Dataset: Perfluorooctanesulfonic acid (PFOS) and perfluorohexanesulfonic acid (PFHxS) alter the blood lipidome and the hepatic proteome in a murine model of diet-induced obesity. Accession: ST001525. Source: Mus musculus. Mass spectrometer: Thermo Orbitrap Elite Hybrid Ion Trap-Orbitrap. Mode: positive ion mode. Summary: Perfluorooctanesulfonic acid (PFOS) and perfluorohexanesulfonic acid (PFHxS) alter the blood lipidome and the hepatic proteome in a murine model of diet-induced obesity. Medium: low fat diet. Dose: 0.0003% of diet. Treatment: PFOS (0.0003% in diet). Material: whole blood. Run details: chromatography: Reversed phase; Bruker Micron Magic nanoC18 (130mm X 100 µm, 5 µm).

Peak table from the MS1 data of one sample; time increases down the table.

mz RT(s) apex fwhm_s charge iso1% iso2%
615.139 15 7.3e3 15 - - -
612.180 15 4.7e3 10 - - -
393.297 19 3.4e4 15 - - -
414.269 19 1.2e4 15 - - -
469.328 19 2.6e3 10 - - -
393.083 23 2.6e4 23 1 16 -
457.233 28 3.9e4 13 - - -
352.266 28 2.5e4 17 - - -
395.168 28 1.3e4 21 - - -
415.087 28 1.2e4 17 - - -
383.168 28 1.2e4 17 - - -
502.294 32 3.9e4 34 - - -
370.313 32 1.9e4 17 - - -
375.201 40 3.4e4 17 - - -
448.729 45 3.4e4 17 - - -
473.935 45 3.3e4 17 - - -
426.747 45 3.3e4 17 - - -
367.196 161 3.9e4 13 - - -
390.961 165 9.7e3 17 - - -
391.016 169 1.5e4 26 - - -
376.945 169 6.1e3 18 - - -
393.297 174 3.1e4 22 1 17 -
414.270 174 1.2e4 22 - - -
425.287 174 6.7e3 27 1 24 -
395.080 174 6.6e3 22 - - -
358.989 174 5.1e3 22 - - -
362.930 174 4.6e3 18 - - -
400.935 174 2.9e3 22 - - -
428.855 174 2.6e3 26 - - -
409.115 174 2.2e3 13 - - -
442.301 174 1.9e3 18 - - -
350.987 174 1.9e3 26 - - -
356.909 174 1.7e3 18 - - -
421.329 174 1.6e3 26 - - -
361.025 178 8.0e3 46 - - -
377.000 178 3.7e3 22 - - -
433.082 178 3.4e3 27 - - -
414.840 178 1.9e3 26 - - -
469.328 178 1.6e3 22 - - -
471.095 178 1.4e3 29 - - -
406.891 178 1.2e3 18 - - -
541.120 183 1.7e4 43 1 36 24
430.913 183 8.0e3 22 - - -
684.202 183 7.9e3 33 1 60 -
380.969 183 4.5e3 22 - - -
424.897 183 4.0e3 22 - - -
615.139 183 4.0e3 35 - - -
760.219 183 3.3e3 26 1 34 -
527.068 183 3.0e3 30 - - -
438.974 183 2.8e3 18 - - -
707.168 183 1.8e3 17 - - -
354.873 183 1.6e3 21 - - -
850.250 187 2.2e4 21 1 72 53
1220.344 187 2.0e4 21 1 115 -
1146.325 187 1.6e4 21 1 111 100
834.219 187 1.3e4 21 1 73 54
547.117 187 1.2e4 21 2 99 -
924.269 187 1.2e4 26 1 90 64
1294.363 187 1.2e4 21 1 127 -
1077.261 187 1.2e4 26 1 93 90
998.288 187 1.1e4 21 1 91 67
621.136 187 6.3e3 21 2 102 -
776.232 187 6.2e3 26 1 56 38
1369.382 187 6.1e3 21 1 124 74
855.206 187 5.7e3 26 1 79 52
584.627 187 5.2e3 17 2 83 -
560.871 187 5.0e3 17 - - -
1226.300 187 4.4e3 21 1 99 69
658.146 187 3.7e3 17 2 124 -
584.127 187 3.5e3 17 - - -
702.213 187 3.5e3 26 1 49 35
1152.281 187 3.4e3 21 1 94 73
1056.273 187 3.3e3 21 1 101 91
686.182 187 3.3e3 21 1 44 -
1225.300 187 3.1e3 26 - - -
695.655 187 3.1e3 17 - - -
929.224 187 2.9e3 26 1 77 66
1151.280 187 2.8e3 21 - - -
1300.318 187 2.5e3 21 1 121 77
839.174 187 2.4e3 21 1 80 75
763.197 187 2.4e3 21 - - -
1003.243 187 2.3e3 21 1 97 89
1131.291 187 2.2e3 24 - - -
1087.323 187 2.0e3 17 1 86 -
436.089 187 2.0e3 17 - - -
781.187 187 2.0e3 17 - - -
1299.318 187 1.9e3 24 - - -
510.108 187 1.9e3 13 - - -
774.252 187 1.6e3 17 - - -
473.099 187 1.6e3 17 - - -
765.156 187 1.6e3 21 - - -
689.158 187 1.5e3 21 - - -
906.258 192 5.4e3 24 1 81 53
1368.381 192 4.2e3 21 - - -
1054.296 192 3.9e3 20 1 91 -
1128.314 192 2.8e3 20 1 91 66
1337.343 192 2.6e3 27 - - -
629.194 192 1.4e3 21 - - -
985.233 192 1.4e3 17 - - -
452.870 192 1.4e3 21 - - -
980.277 195 1.1e4 24 1 88 72
686.200 195 3.3e3 24 - - -
947.220 195 1.1e3 16 1 92 -
528.069 195 1.1e3 25 - - -
431.068 200 3.2e3 214 - - -
402.964 200 2.2e3 15 - - -
653.142 200 1.2e3 18 - - -
1037.270 203 3.5e4 27 1 93 83
963.251 203 1.6e4 27 1 91 77
1185.307 203 1.4e4 31 1 109 98
1111.288 203 1.3e4 31 1 99 94
889.232 203 1.2e4 27 1 76 64
815.214 203 1.0e4 31 1 73 52
1260.326 203 9.9e3 30 1 90 66
1259.326 203 7.2e3 31 - - -
741.195 203 6.1e3 31 1 62 41
1333.344 203 3.8e3 27 1 120 -
1338.342 203 1.8e3 21 - - -
595.138 203 1.7e3 25 - - -
725.164 203 1.7e3 27 1 58 36
1022.239 203 1.4e3 21 - - -
799.182 203 1.3e3 22 1 76 -
1021.238 203 1.2e3 22 - - -
669.156 203 1.2e3 21 - - -
873.201 203 1.0e3 19 - - -
400.968 208 1.4e3 7 - - -
462.147 214 3.0e4 9 1 23 -
356.073 214 5.0e3 12 - - -
542.120 214 3.8e3 9 - - -
615.139 214 3.0e3 11 - - -
543.117 214 2.8e3 11 - - -
527.069 214 1.8e3 9 1 44 -
689.158 214 1.0e3 11 - - -
430.888 217 1.1e4 7 1 9 81
434.882 217 4.1e3 7 - - -
481.903 217 1.3e3 7 - - -
452.871 217 1.2e3 10 - - -
382.837 219 2.8e4 7 - - -
376.820 219 2.6e4 7 - - -
502.787 219 9.4e3 7 - - -
398.802 219 8.8e3 9 - - -
404.819 219 6.7e3 9 - - -
486.859 219 5.8e3 7 - - -
372.926 219 5.0e3 9 - - -
524.768 219 3.8e3 9 - - -
420.784 219 3.0e3 9 - - -
540.733 219 2.3e3 5 - - -
644.718 219 1.7e3 7 - - -
406.924 219 1.4e3 9 - - -
410.868 220 5.3e3 7 - - -
404.851 220 4.5e3 7 - - -
392.846 224 1.1e3 33 - - -
424.897 229 2.1e3 24 - - -
436.890 229 1.6e3 21 - - -
430.853 229 1.6e3 25 - - -
454.901 234 1.7e3 25 - - -
414.828 234 1.6e3 27 - - -
428.891 244 6.9e3 12 - - -
436.879 244 1.4e3 10 - - -
430.888 246 1.5e4 12 1 8 83
434.882 246 4.2e3 12 - - -
452.870 246 1.3e3 13 - - -
430.888 270 1.1e4 15 1 9 87
428.891 270 5.4e3 15 - - -
434.882 270 4.0e3 15 - - -
452.870 270 2.0e3 8 - - -
454.867 270 1.7e3 8 - - -
450.873 270 1.3e3 11 - - -
612.180 281 1.0e4 130 1 38 -
616.139 281 1.7e3 74 - - -
759.222 286 2.2e3 41 - - -
1113.287 289 7.1e3 11 - - -
1076.306 289 4.2e3 8 - - -
834.220 289 4.1e3 16 1 66 50
980.278 289 3.7e3 16 1 90 67
998.288 289 3.5e3 8 - - -
852.249 289 3.5e3 13 1 64 21
579.122 289 3.3e3 664 - - -
966.249 289 3.2e3 16 - - -
1149.326 289 3.1e3 11 - - -
907.260 289 1.8e3 17 1 61 -
776.232 289 1.8e3 28 - - -
777.584 289 1.7e3 10 - - -
906.259 289 1.7e3 17 - - -
1054.296 289 1.3e3 14 1 96 -
1129.315 289 1.3e3 8 - - -
702.214 289 1.2e3 14 - - -
1001.287 289 1.2e3 13 - - -
748.549 289 1.2e3 14 - - -
547.618 289 1.2e3 11 - - -
476.199 289 1.1e3 81 - - -
651.145 293 3.5e3 109 1 52 37
507.083 293 2.9e3 601 1 33 -
653.124 293 2.7e3 399 - - -
369.122 293 1.5e3 72 - - -
744.192 293 1.3e3 27 - - -
637.093 293 1.2e3 16 1 59 -
819.211 293 1.2e3 40 - - -
624.236 294 1.4e3 94 1 39 -
492.052 294 1.2e3 122 - - -
